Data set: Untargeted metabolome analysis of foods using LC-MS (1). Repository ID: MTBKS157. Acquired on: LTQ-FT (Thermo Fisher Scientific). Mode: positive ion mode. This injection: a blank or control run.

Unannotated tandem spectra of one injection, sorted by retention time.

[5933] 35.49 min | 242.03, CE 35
77.06	29,
137.07	11,
200.95	100,
210.10	5,
221.12	27,
224.19	44,
225.26	12

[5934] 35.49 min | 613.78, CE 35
194.74	37,
226.47	56,
279.37	33,
415.22	40,
550.83	59,
560.57	100,
567.61	21,
586.93	18,
593.92	13,
596.26	16

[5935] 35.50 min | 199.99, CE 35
86.94	3,
122.15	7,
134.60	3,
136.07	4,
158.98	100,
182.08	4

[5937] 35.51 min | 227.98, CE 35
186.95	100,
209.89	11

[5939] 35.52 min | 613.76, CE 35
227.92	21,
243.33	7,
330.35	20,
420.74	34,
442.13	15,
443.06	31,
526.30	73,
590.54	27,
595.68	100,
596.97	11

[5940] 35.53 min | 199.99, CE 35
158.87	100

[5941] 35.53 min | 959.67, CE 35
805.07	68,
903.67	75,
912.88	100

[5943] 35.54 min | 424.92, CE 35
267.30	20,
285.01	100,
286.91	12,
335.70	34,
338.44	68,
379.16	18,
384.15	30,
406.37	93,
407.54	26,
409.41	42

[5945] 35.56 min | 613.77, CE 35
265.10	15,
357.97	22,
517.10	25,
558.94	4,
577.26	18,
593.02	100,
595.03	18,
595.87	10

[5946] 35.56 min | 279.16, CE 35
86.93	5,
148.95	24,
163.13	6,
166.75	11,
204.89	100,
230.01	9,
237.68	10,
261.13	4,
270.34	15

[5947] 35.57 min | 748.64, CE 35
500.86	19,
675.54	100,
689.62	30

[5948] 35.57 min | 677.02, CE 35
259.78	100,
579.08	21,
581.12	30,
640.99	56,
649.80	40,
656.98	60

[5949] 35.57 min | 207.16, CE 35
108.93	7,
122.92	10,
132.99	25,
145.02	100,
151.11	72,
165.95	4,
186.28	5,
188.99	18

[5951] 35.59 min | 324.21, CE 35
268.16	100

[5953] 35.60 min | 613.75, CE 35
397.24	77,
433.48	84,
454.33	93,
569.00	100,
570.29	77,
596.16	43

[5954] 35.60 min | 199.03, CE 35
68.84	15,
81.59	4,
83.00	44,
84.13	8,
94.98	43,
96.98	72,
99.99	7,
110.26	5,
111.00	29,
120.84	9,
122.06	6,
124.25	13,
126.40	7,
128.13	33,
139.82	15,
157.96	100,
162.73	13,
180.31	10,
181.14	25

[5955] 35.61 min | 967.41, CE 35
824.72	18,
931.59	24,
940.30	20,
945.95	100,
949.13	69

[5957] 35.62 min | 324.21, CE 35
268.24	100

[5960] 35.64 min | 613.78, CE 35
499.95	16,
517.65	64,
578.05	100,
594.66	97

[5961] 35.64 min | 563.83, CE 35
174.94	18,
254.95	14,
312.04	47,
313.22	100,
347.82	8,
371.23	13,
439.18	25,
456.07	18,
517.07	12,
518.23	7,
521.83	11,
545.03	67,
546.09	16,
549.67	29

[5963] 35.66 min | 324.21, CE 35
268.15	100

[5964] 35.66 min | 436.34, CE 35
374.46	4,
391.04	100,
403.21	4,
418.91	4

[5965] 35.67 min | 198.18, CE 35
66.83	20,
68.83	27,
78.95	19,
80.90	32,
82.89	85,
85.96	25,
93.09	18,
95.04	27,
96.92	100,
105.12	17,
106.98	55,
108.88	17,
111.01	43,
120.86	50,
124.98	22,
128.05	33,
156.10	32,
156.94	91,
163.14	15,
170.07	15,
179.99	66,
181.21	18

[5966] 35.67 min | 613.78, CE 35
283.22	33,
457.48	28,
567.87	22,
575.17	100,
599.63	47

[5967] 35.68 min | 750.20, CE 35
485.82	96,
502.02	100,
545.02	41,
696.56	65

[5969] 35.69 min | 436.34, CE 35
278.91	4,
390.96	100,
394.89	3,
414.67	4

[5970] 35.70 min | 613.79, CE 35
157.06	18,
228.02	50,
248.83	19,
473.17	13,
514.41	37,
595.92	28,
602.67	100

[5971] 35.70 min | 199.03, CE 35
69.09	25,
81.06	20,
82.98	24,
84.85	13,
95.26	14,
96.94	46,
111.06	29,
139.06	43,
155.02	21,
157.91	100,
169.22	11,
181.04	33,
193.24	34

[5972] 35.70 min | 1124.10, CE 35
653.65	63,
791.36	73,
992.30	50,
1063.40	54,
1118.38	100

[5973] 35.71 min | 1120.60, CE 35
666.44	100,
680.61	68

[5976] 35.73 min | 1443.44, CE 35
1225.22	68,
1435.02	100

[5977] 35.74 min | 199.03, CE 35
68.95	19,
81.03	20,
82.95	44,
93.01	17,
96.90	12,
107.07	20,
110.51	7,
111.14	5,
113.93	17,
118.96	6,
125.18	7,
126.15	6,
126.80	5,
128.34	11,
129.07	8,
142.11	4,
152.93	5,
157.94	100,
163.05	25,
170.96	11,
180.96	50,
189.57	6

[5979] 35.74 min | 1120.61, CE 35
890.22	38,
970.19	19,
989.78	66,
1083.64	90,
1101.72	100

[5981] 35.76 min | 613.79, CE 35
567.69	56,
588.53	26,
595.30	100,
596.95	19

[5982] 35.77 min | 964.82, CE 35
792.55	18,
796.77	6,
835.95	11,
900.27	7,
955.36	100,
959.16	26

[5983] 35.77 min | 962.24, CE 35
753.66	100,
915.64	54,
943.90	41

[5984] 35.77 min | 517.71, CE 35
292.10	80,
457.85	63,
477.29	100

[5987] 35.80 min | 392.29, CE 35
110.46	10,
116.79	17,
148.97	100,
150.10	27,
167.11	63,
179.27	7,
261.63	64,
271.45	6,
278.78	25,
279.90	89,
302.47	9,
327.73	12,
350.02	19,
351.35	9,
361.00	21,
364.27	3,
372.82	16,
373.68	11,
374.34	10,
375.22	26

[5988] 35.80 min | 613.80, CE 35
596.35	100

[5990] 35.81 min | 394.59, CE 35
181.06	100,
189.06	27,
198.83	24,
204.84	32,
218.99	13,
225.09	14,
262.13	26,
279.20	14,
281.00	16,
287.03	14,
309.24	29,
311.14	16,
320.94	11,
339.05	33,
349.32	24,
353.69	13,
357.82	19,
367.74	22,
376.66	92,
377.29	37,
386.57	87

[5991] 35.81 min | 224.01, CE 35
177.97	8,
182.89	100,
200.95	13,
206.61	9,
207.25	34

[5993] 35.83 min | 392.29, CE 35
148.88	86,
150.14	51,
166.71	40,
168.04	34,
193.16	24,
234.30	12,
260.57	46,
261.56	28,
279.00	52,
280.01	100,
329.56	11,
347.55	18,
349.92	27,
374.45	16,
375.36	18

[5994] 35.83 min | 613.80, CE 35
358.21	100,
568.24	70

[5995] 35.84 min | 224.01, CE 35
178.00	10,
182.81	100,
193.10	6,
196.39	3,
200.79	11,
207.14	40

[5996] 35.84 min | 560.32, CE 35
251.19	19,
289.28	46,
404.67	100,
433.61	20,
457.41	12,
470.25	14,
483.67	36,
513.61	33,
518.69	34,
523.73	43,
525.31	21,
539.91	15,
541.97	12,
542.98	13,
546.72	71

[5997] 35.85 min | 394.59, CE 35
147.45	23,
211.31	63,
253.21	40,
281.14	36,
308.20	42,
326.95	52,
335.21	21,
336.60	22,
345.30	46,
349.14	45,
351.29	17,
354.11	100,
358.55	92,
375.81	57,
377.34	82

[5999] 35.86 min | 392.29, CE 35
148.95	81,
150.07	79,
167.97	13,
252.05	35,
279.46	100,
280.35	35,
310.63	15,
346.98	24,
349.69	13,
350.93	76,
352.07	28,
361.16	31,
374.66	10,
375.41	9

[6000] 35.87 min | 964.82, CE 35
906.99	100,
946.30	66

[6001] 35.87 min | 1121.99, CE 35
402.66	5,
654.98	13,
678.18	28,
777.87	7,
779.07	12,
869.83	26,
871.13	10,
878.01	38,
889.85	38,
890.47	64,
891.24	6,
970.14	13,
990.07	94,
991.03	6,
1089.91	23,
1103.50	9,
1122.10	100

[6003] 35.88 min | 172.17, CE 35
89.86	12,
112.97	18,
114.79	8,
130.93	100,
154.07	69,
155.14	12

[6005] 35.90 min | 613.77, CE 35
232.21	75,
283.07	39,
415.32	30,
475.36	17,
477.84	19,
526.82	65,
554.57	100,
566.56	66,
573.74	86,
585.72	50,
595.23	88

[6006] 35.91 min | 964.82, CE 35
892.34	100

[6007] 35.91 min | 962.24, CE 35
841.91	100

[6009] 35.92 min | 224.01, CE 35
178.10	7,
181.27	4,
183.03	100,
201.04	7,
206.28	11,
207.19	51

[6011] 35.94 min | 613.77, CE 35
529.70	100

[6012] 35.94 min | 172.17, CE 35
102.21	7,
126.00	4,
130.85	100,
136.92	4,
151.46	18,
153.98	33

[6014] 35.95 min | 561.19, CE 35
519.91	100

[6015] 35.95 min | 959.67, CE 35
949.99	51,
951.71	100

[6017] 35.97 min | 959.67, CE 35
277.31	48,
709.91	100,
785.61	45

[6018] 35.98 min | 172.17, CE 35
56.99	11,
112.43	5,
130.86	100
